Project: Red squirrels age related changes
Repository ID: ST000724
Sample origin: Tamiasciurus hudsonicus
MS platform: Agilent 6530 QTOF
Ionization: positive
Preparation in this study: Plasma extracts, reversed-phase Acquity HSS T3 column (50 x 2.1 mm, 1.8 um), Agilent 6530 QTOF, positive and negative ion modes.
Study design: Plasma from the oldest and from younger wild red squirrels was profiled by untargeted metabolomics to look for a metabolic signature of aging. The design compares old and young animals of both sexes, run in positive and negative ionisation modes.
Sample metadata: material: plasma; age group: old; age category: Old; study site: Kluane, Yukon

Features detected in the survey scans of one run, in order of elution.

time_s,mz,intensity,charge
1536,774.606,5.7e3,-
1536,383.757,3.6e3,-
1536,167.009,3.3e3,-
1537,862.628,8.0e3,1
1537,758.575,5.0e3,-
1537,182.969,4.5e3,-
1537,884.599,4.2e3,1
1537,844.613,7.3e3,1
1538,821.607,6.5e3,-
1538,880.566,3.2e3,1
1538,824.088,3.1e3,-
1539,639.495,6.4e3,1
1539,605.314,6.0e3,1
1539,826.613,5.9e3,-
1539,827.087,3.5e3,1
1539,426.775,1.1e4,2
1539,427.774,5.6e3,2
1540,815.610,6.7e3,-
1540,816.088,4.6e3,-
1540,795.066,3.1e3,-
1541,396.765,8.3e3,2
1541,785.649,1.5e4,-
1541,812.087,6.6e3,-
1543,791.062,5.6e3,-
1543,807.589,1.2e4,2
1544,506.361,1.2e4,-
1544,339.183,6.2e3,1
1544,809.086,5.3e3,-
1544,816.578,4.4e3,-
1544,799.596,8.6e3,2
1545,817.076,4.1e3,1
1545,747.571,3.9e3,1
1545,507.364,3.8e3,-
1545,421.773,3.6e3,2
1546,405.788,9.4e3,2
1546,414.783,8.4e3,2
1546,746.572,8.2e3,1
1546,435.285,3.4e3,-
1547,779.069,4.1e3,1
1547,872.578,3.4e3,-
